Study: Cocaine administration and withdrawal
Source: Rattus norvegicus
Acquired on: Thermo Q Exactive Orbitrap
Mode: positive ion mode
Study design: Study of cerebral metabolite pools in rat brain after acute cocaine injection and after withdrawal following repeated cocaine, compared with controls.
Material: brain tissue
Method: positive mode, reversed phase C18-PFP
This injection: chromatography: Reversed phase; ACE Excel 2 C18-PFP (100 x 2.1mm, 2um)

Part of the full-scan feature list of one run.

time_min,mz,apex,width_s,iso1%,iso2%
3.00,638.5,4.4e5,3,-,-
3.00,591.8,1.7e5,2,42,-
3.00,850.6,1.6e5,3,65,-
3.00,511.0,2.4e5,2,-,-
3.01,682.9,1.1e6,2,-,-
3.01,546.5,4.7e5,2,10,-
3.01,910.4,2.4e5,2,12,-
3.01,708.4,1.4e5,4,-,-
3.02,910.0,3.6e5,3,-,-
3.02,708.7,3.5e5,3,14,-
3.02,531.9,2.2e5,2,-,-
3.02,794.0,5.6e5,3,-,-
3.03,596.1,2.8e6,3,-,-
3.03,794.5,1.2e6,2,-,-
3.03,477.0,4.0e5,3,-,-
3.03,678.8,2.4e5,3,-,-
3.03,786.6,1.7e5,3,-,-
3.04,595.4,3.5e5,4,-,-
3.04,729.1,3.2e5,2,-,-
3.04,590.1,2.5e5,2,-,-
3.04,214.1,2.0e5,2,22,-
3.04,786.2,1.5e5,3,49,-
3.05,558.2,4.1e5,3,-,-
3.05,543.7,3.2e5,3,-,-
3.05,237.1,1.8e5,2,17,-
3.06,679.4,1.1e6,3,-,-
3.06,603.8,5.0e5,2,-,-
3.06,905.4,4.8e5,1,-,-
3.06,743.8,4.2e5,2,-,-
3.06,753.7,1.4e5,2,-,-
3.06,754.5,1.1e6,2,-,-
3.06,673.5,1.6e5,4,39,-
3.07,767.6,1.2e6,2,-,-
3.07,959.1,5.1e5,3,-,-
3.07,639.8,4.2e5,2,16,-
3.08,548.6,1.5e5,3,-,-
3.08,770.9,8.8e5,2,-,-
3.08,641.5,2.5e5,3,26,-
3.08,616.9,2.1e5,2,-,-
3.08,718.9,1.9e5,3,51,-
3.09,736.3,4.3e5,3,-,-
3.09,589.1,1.9e5,2,-,-
3.10,735.9,3.6e5,2,33,-
3.10,742.0,2.3e5,3,-,-
3.10,760.9,5.1e5,2,-,-
3.10,476.3,4.4e5,2,23,8
3.12,761.5,2.4e6,2,-,-
3.13,609.5,1.2e6,2,-,-
3.13,813.4,6.4e5,3,-,-
3.13,650.9,2.1e5,2,24,-
3.13,732.3,2.0e5,3,-,-
3.13,753.3,1.6e5,3,-,-
3.13,684.6,1.5e5,2,-,-
3.13,732.8,5.0e5,2,-,-
3.13,95.9,3.1e5,11,-,-
3.13,753.6,1.8e5,3,-,-
3.13,586.3,1.7e5,3,-,-
3.14,160.2,7.2e5,2,12,-
3.14,376.1,3.1e5,2,20,-
3.15,855.2,4.3e5,3,-,-
3.15,170.9,1.6e5,2,-,-
3.15,234.1,2.9e6,2,10,2
3.15,217.2,1.8e6,2,10,3
3.15,606.6,6.5e5,3,-,-
3.15,139.2,6.2e5,2,12,-
3.15,684.4,5.9e5,2,-,-
3.15,811.0,5.3e5,2,-,-
3.15,267.1,4.8e5,2,15,6
3.15,662.7,3.1e5,1,18,-
3.15,449.5,2.5e5,2,-,-
3.15,824.0,2.4e5,1,25,-
3.15,239.1,1.9e5,2,11,-
3.15,757.1,1.5e5,2,-,-
3.15,570.5,1.4e5,2,16,-
3.16,758.0,1.6e6,3,-,-
3.16,606.1,3.3e5,2,-,-
3.16,649.1,2.3e5,2,-,-
3.16,727.0,2.2e5,2,17,-
3.17,752.3,2.0e5,3,-,-
3.17,597.0,2.0e5,2,11,-
3.17,908.9,1.4e5,3,-,-
3.18,716.3,4.1e5,3,-,-
3.18,895.0,3.3e5,2,-,-
3.19,720.1,2.9e5,2,-,-
3.19,960.1,1.4e5,3,36,-
3.21,520.3,3.4e5,2,22,-
3.22,601.7,2.7e5,3,-,-
3.22,815.8,1.5e5,2,-,-
3.23,722.0,9.3e5,2,-,-
3.23,762.8,1.4e5,3,-,-
3.24,763.3,1.9e5,2,-,-
3.25,186.1,1.5e5,21,-,-
3.25,898.6,8.9e5,3,-,-
3.25,719.3,4.7e5,3,-,-
3.25,599.4,2.4e5,3,-,-
3.26,718.9,6.9e5,3,-,-
3.27,633.1,1.7e5,3,14,11
3.28,791.1,3.7e5,2,-,-
3.29,888.7,2.0e5,3,34,-
3.31,192.1,1.5e5,2,22,-
3.31,564.3,2.7e5,2,33,10
3.31,248.1,1.3e5,2,18,-
3.32,638.8,4.0e5,2,-,-
3.33,798.3,7.0e5,3,-,-
3.34,753.0,1.6e5,2,-,-
3.35,794.7,6.1e5,2,7,5
3.35,636.0,3.2e5,3,8,-
3.36,151.2,1.9e6,2,16,3
3.36,150.3,2.0e5,3,-,-
3.38,96.0,2.6e5,4,-,-
3.40,608.4,2.5e5,2,32,8
3.40,760.1,2.2e5,3,44,-
3.40,313.1,1.4e5,3,34,-
3.42,817.7,2.1e5,3,-,-
3.42,816.9,1.7e5,3,-,-
3.45,470.0,5.2e5,2,22,-
3.45,453.4,3.4e5,2,28,4
3.45,870.6,2.0e5,1,-,-
3.45,247.1,2.0e5,2,20,-
3.45,475.4,1.5e5,3,34,7
3.46,871.4,1.0e6,3,4,-
3.46,697.3,6.7e5,3,-,-
3.49,850.1,3.8e5,3,-,-
3.49,335.3,2.2e5,2,-,-
3.49,708.5,2.0e5,3,-,-
3.49,652.3,1.6e5,2,31,-
3.50,737.9,2.6e5,3,-,-
3.50,767.2,1.7e5,3,-,-
3.51,198.0,7.2e6,3,-,-
3.51,182.2,2.3e6,3,14,3
3.51,199.0,2.1e6,3,15,-
3.51,360.8,9.3e5,3,-,-
3.51,377.6,8.9e5,2,29,8
3.51,203.1,5.7e5,3,-,-
3.51,361.8,5.0e5,2,28,4
3.51,737.4,2.9e5,2,-,-
3.51,596.9,2.1e5,2,-,-
3.51,595.9,1.9e5,2,-,-
3.51,204.2,1.8e5,3,-,-
3.51,767.6,1.7e5,3,-,-
3.51,383.9,1.6e5,2,33,-
3.51,597.9,1.4e5,2,58,-
3.52,181.2,8.6e6,2,-,-
3.52,180.3,1.5e6,2,-,-
3.52,135.2,3.6e5,2,-,-
3.52,382.9,3.4e5,2,-,-
3.52,594.9,2.3e5,2,-,-
3.52,594.0,1.5e5,3,-,-
3.56,95.5,1.6e5,5,-,-
3.56,96.8,2.1e6,113,-,-
3.56,357.3,3.2e5,2,-,-
3.57,389.3,1.6e5,2,-,-
3.60,764.7,3.9e5,3,-,-
3.61,807.2,1.4e5,4,-,-
3.61,806.9,2.1e5,3,34,14
3.61,204.2,1.4e5,3,-,-
3.63,379.4,3.8e5,2,-,-
3.63,921.4,1.5e5,3,-,-
3.63,920.5,1.4e5,2,-,-
3.65,102.2,3.8e5,52,-,-
3.69,401.3,3.2e5,2,9,-
3.71,280.3,2.9e5,2,25,-
3.74,168.1,2.0e5,3,-,-
3.75,150.2,6.2e6,2,-,-
3.75,151.2,1.4e6,2,12,-
3.75,181.8,7.7e5,2,21,-
3.75,299.0,7.1e5,2,-,-
3.75,167.0,5.0e5,2,-,-
3.75,300.0,3.8e5,2,25,8
3.75,298.1,2.2e5,2,-,-
3.75,172.1,1.8e5,2,-,-
3.75,423.3,2.3e5,2,22,11
3.76,149.3,5.0e5,3,-,-
3.76,917.0,1.7e5,2,12,-
3.77,916.4,1.5e5,2,-,-
3.78,180.1,6.5e5,3,-,-
3.78,163.2,2.5e5,3,-,-
3.80,445.4,3.5e5,2,-,-
3.81,883.5,1.6e5,3,21,-
3.84,171.2,2.2e6,3,11,-
3.84,243.1,4.0e5,2,14,-
3.84,340.9,1.9e5,3,23,9
3.85,467.3,1.9e5,3,-,-
3.86,467.4,3.0e5,3,-,-
3.90,320.0,4.7e5,2,31,7
3.90,489.3,2.2e5,2,-,-
3.91,319.0,7.9e5,2,-,-
3.91,603.0,6.4e5,2,-,-
3.91,301.2,5.7e5,2,-,-
3.91,604.0,5.6e5,2,52,18
3.91,302.2,4.1e5,2,33,10
3.91,318.2,3.2e5,2,-,-
3.91,602.1,2.3e5,2,-,-
3.91,300.4,1.8e5,3,-,-
3.91,324.3,1.4e5,3,-,-
3.91,626.0,1.4e5,2,-,-
3.92,196.0,3.0e5,4,-,-
3.94,511.4,2.1e5,2,-,-
3.97,212.0,2.6e5,2,-,-
3.98,306.2,1.4e5,3,21,12
